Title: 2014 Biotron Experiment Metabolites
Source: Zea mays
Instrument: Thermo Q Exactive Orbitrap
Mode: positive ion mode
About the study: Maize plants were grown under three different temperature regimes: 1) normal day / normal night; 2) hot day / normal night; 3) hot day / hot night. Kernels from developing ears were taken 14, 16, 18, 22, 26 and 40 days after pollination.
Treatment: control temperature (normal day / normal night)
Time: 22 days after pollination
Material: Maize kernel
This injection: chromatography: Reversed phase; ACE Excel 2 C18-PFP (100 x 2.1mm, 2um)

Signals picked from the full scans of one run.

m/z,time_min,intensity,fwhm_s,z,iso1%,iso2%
101.0239,0.88,2.8e5,3,-,-,-
218.1133,0.88,2.8e5,2,-,-,-
638.2117,0.88,2.8e5,2,-,-,-
73.0292,0.88,2.8e5,2,-,-,-
521.1654,0.88,2.7e5,2,-,-,-
370.1706,0.88,2.6e5,1,-,-,-
332.1547,0.88,2.5e5,2,-,-,-
123.5946,0.88,2.4e5,2,-,-,-
153.0758,0.88,2.4e5,2,-,-,-
199.0597,0.88,2.4e5,2,-,-,-
157.0497,0.88,2.3e5,5,-,-,-
193.0496,0.88,2.3e5,2,-,-,-
423.0896,0.88,2.3e5,1,-,-,-
91.0396,0.88,2.2e5,3,-,-,-
103.0622,0.88,2.2e5,2,-,-,-
489.1138,0.88,2.2e5,2,-,-,-
93.0552,0.88,2.0e5,2,-,-,-
123.0445,0.88,2.0e5,3,-,-,-
404.1752,0.88,1.9e5,2,-,-,-
374.1653,0.88,1.9e5,2,-,-,-
306.1183,0.88,1.8e5,2,-,-,-
137.0810,0.88,1.8e5,2,-,-,-
217.0709,0.88,1.8e5,2,-,-,-
194.0481,0.88,1.7e5,1,-,-,-
207.0054,0.88,1.7e5,5,-,-,-
235.0602,0.88,1.6e5,2,-,-,-
169.0494,0.88,1.6e5,2,-,-,-
193.0708,0.88,1.4e5,3,-,-,-
238.0921,0.88,1.4e5,3,-,-,-
705.7172,0.88,1.4e5,1,-,-,-
280.1028,0.88,1.4e5,1,-,-,-
273.1189,0.88,1.4e5,2,-,-,-
96.0450,0.88,1.2e5,4,-,-,-
707.2235,0.89,1.4e6,8,1,30,-
148.0966,0.89,1.3e6,2,-,-,-
235.1288,0.89,1.1e6,2,1,11,-
101.0603,0.89,1.0e6,3,-,-,-
428.0360,0.89,8.6e5,2,-,-,-
276.1189,0.89,8.0e5,2,-,-,-
187.1077,0.89,7.3e5,2,-,-,-
70.0660,0.89,6.9e5,2,-,-,-
594.2227,0.89,4.7e5,2,-,-,-
113.0602,0.89,4.4e5,53,-,-,-
223.0600,0.89,4.4e5,2,-,-,-
295.1023,0.89,3.9e5,2,-,-,-
180.0324,0.89,3.9e5,2,-,-,-
384.1495,0.89,3.6e5,2,-,-,-
190.1184,0.89,3.5e5,2,-,-,-
192.1232,0.89,3.5e5,2,-,-,-
126.0552,0.89,3.1e5,7,-,-,-
211.0600,0.89,3.1e5,2,-,-,-
280.0848,0.89,2.8e5,2,-,-,-
133.0498,0.89,2.8e5,3,-,-,-
590.0893,0.89,2.5e5,3,-,-,-
666.2439,0.89,2.4e5,1,-,-,-
181.0495,0.89,2.1e5,2,-,-,-
160.0970,0.89,1.9e5,2,-,-,-
139.0391,0.89,1.7e5,4,-,-,-
524.1487,0.89,1.6e5,1,-,-,-
286.1133,0.89,1.6e5,5,-,-,-
98.0607,0.89,1.5e5,6,-,-,-
174.0761,0.89,1.2e5,1,-,-,-
158.0814,0.89,1.2e5,9,-,-,-
312.1288,0.89,1.1e5,2,-,-,-
783.2168,0.89,1.0e5,3,-,-,-
279.0029,0.89,8.9e4,8,-,-,-
159.0655,0.89,1.0e6,2,-,-,-
179.0485,0.89,5.9e5,2,-,-,-
177.0758,0.89,3.1e5,2,-,-,-
324.0590,0.89,3.0e5,3,-,-,-
549.0927,0.89,2.8e5,3,1,25,-
173.0210,0.89,2.3e5,4,-,-,-
185.0425,0.89,1.8e5,17,-,-,-
441.0997,0.89,1.5e5,4,-,-,-
315.1282,0.89,1.4e5,3,-,-,-
111.0810,0.89,1.2e5,42,-,-,-
296.0976,0.89,1.2e5,3,-,-,-
142.0866,0.89,9.9e4,6,-,-,-
266.1597,0.89,7.8e4,2,-,-,-
175.1077,0.90,1.2e6,3,-,-,-
141.0547,0.90,4.3e5,3,-,-,-
225.0158,0.90,4.2e5,5,-,-,-
187.0001,0.90,3.5e5,7,-,-,-
875.2715,0.90,3.1e5,3,2,70,-
114.0303,0.90,1.5e5,65,-,-,-
112.0763,0.90,1.4e5,38,-,-,-
386.1655,0.90,1.1e5,2,-,-,-
576.0982,0.90,1.1e5,8,-,-,-
558.0867,0.90,1.1e5,1,-,-,-
140.0708,0.90,9.9e4,10,-,-,-
176.0918,0.90,9.0e4,2,-,-,-
153.0547,0.90,8.5e4,5,-,-,-
704.2131,0.91,1.3e6,3,2,56,-
119.0164,0.91,9.2e5,3,-,-,-
279.0475,0.91,4.0e5,5,-,-,-
541.6420,0.91,3.5e5,3,2,73,-
136.0428,0.91,3.4e5,4,-,-,-
712.1993,0.91,2.9e5,3,2,92,-
159.0628,0.91,2.3e5,9,-,-,-
124.0396,0.91,2.3e5,7,-,-,-
738.1532,0.91,1.8e5,2,-,-,-
125.0601,0.91,1.3e5,98,-,-,-
525.6682,0.91,1.3e5,5,-,-,-
314.1077,0.91,1.2e5,4,-,-,-
275.9930,0.91,4.2e5,12,-,-,-
492.1947,0.91,4.1e5,4,1,33,-
599.1753,0.91,2.9e5,3,-,-,-
114.0555,0.91,2.8e5,59,-,-,-
294.0030,0.91,2.2e5,2,-,-,-
110.0606,0.91,1.8e5,35,-,-,-
188.0666,0.91,1.5e5,4,-,-,-
839.2654,0.91,1.1e5,4,-,-,-
564.2133,0.91,1.1e5,2,-,-,-
414.0458,0.91,1.1e5,5,-,-,-
228.1443,0.91,9.4e4,2,-,-,-
497.1477,0.92,4.7e5,6,1,20,-
86.0261,0.92,2.0e5,2,-,-,-
622.2186,0.92,1.5e5,4,-,-,-
128.0457,0.92,1.2e5,4,-,-,-
149.0028,0.92,1.0e5,15,-,-,-
146.1655,0.92,2.6e5,14,-,-,-
428.1182,0.92,2.0e5,5,-,-,-
169.0583,0.92,1.7e5,3,-,-,-
112.0398,0.92,1.6e5,53,-,-,-
135.0557,0.92,1.2e5,27,-,-,-
181.9877,0.92,1.2e5,10,-,-,-
221.1863,0.92,9.4e4,6,-,-,-
142.0502,0.92,8.8e4,58,-,-,-
142.0979,0.92,8.4e4,5,-,-,-
155.1069,0.92,8.1e4,59,-,-,-
140.5390,0.93,5.5e5,4,-,-,-
453.1372,0.93,3.1e5,3,-,-,-
129.0308,0.93,2.5e5,5,-,-,-
201.0520,0.93,1.6e5,2,-,-,-
207.5541,0.93,1.1e5,7,-,-,-
227.0509,0.93,1.0e5,3,-,-,-
162.9917,0.93,9.7e4,6,-,-,-
146.5392,0.93,8.9e4,3,-,-,-
164.0300,0.93,8.6e4,11,-,-,-
139.5313,0.93,7.5e5,4,-,-,-
282.0783,0.93,7.5e5,3,2,26,-
163.9770,0.93,2.6e5,10,-,-,-
240.0275,0.93,1.8e5,10,-,-,-
155.0296,0.93,1.5e5,5,-,-,-
131.5338,0.93,1.4e5,3,-,-,-
267.0390,0.93,9.9e4,3,-,-,-
495.0206,0.93,8.5e4,6,-,-,-
85.0656,0.93,8.3e4,9,-,-,-
389.0558,0.93,7.7e4,2,-,-,-
281.0709,0.94,1.3e6,5,2,24,-
238.0379,0.94,4.2e5,3,-,-,-
289.0567,0.94,2.8e5,6,1,30,-
134.9969,0.94,2.8e5,9,-,-,-
119.0821,0.94,2.7e5,12,-,-,-
173.0291,0.94,2.3e5,8,-,-,-
148.5365,0.94,1.8e5,4,-,-,-
104.1193,0.94,1.7e5,7,-,-,-
265.0233,0.94,1.6e5,4,-,-,-
170.0425,0.94,1.6e5,4,-,-,-
104.1365,0.94,1.5e5,3,-,-,-
196.5474,0.94,1.3e5,5,-,-,-
146.0452,0.94,7.9e4,6,-,-,-
86.0263,0.94,3.0e5,2,-,-,-
82.0271,0.94,2.3e5,106,-,-,-
158.0128,0.94,1.6e5,7,-,-,-
97.5344,0.94,1.6e5,6,-,-,-
518.1513,0.94,1.5e5,4,-,-,-
130.5261,0.94,1.4e5,4,-,-,-
157.0864,0.94,1.1e5,20,-,-,-
182.0293,0.95,4.3e5,11,-,-,-
150.9692,0.95,3.6e5,13,-,-,-
164.9848,0.95,1.0e5,6,-,-,-
119.0193,0.95,1.0e5,7,-,-,-
121.0081,0.95,7.8e4,10,-,-,-
207.0524,0.95,5.5e5,9,-,-,-
116.9865,0.95,3.6e5,7,-,-,-
95.0317,0.95,3.0e5,8,-,-,-
132.9587,0.95,2.9e5,12,-,-,-
136.0353,0.95,2.0e5,10,-,-,-
108.5371,0.95,1.1e5,10,-,-,-
173.9852,0.96,2.1e5,9,-,-,-
106.5396,0.96,1.4e5,6,-,-,-
138.0310,0.96,1.1e5,12,-,-,-
705.7191,0.96,9.7e4,4,-,-,-
386.0437,0.96,9.7e4,11,-,-,-
372.0811,0.96,8.8e4,7,-,-,-
86.0265,0.96,2.7e5,3,-,-,-
225.0351,0.96,2.3e5,10,-,-,-
104.0804,0.96,1.4e5,3,-,-,-
125.0394,0.96,9.9e4,4,-,-,-
140.0686,0.97,8.3e5,8,1,7,-
243.0456,0.97,2.6e5,13,-,-,-
182.0339,0.97,1.2e5,8,-,-,-
702.2681,0.97,1.1e5,4,-,-,-
769.1948,0.97,1.0e5,7,-,-,-
541.1410,0.98,6.9e5,9,-,-,-
387.0875,0.98,5.2e5,12,-,-,-
482.1860,0.98,3.9e5,8,1,23,-
385.0926,0.98,3.0e5,10,-,-,-
369.0299,0.98,2.5e5,12,-,-,-
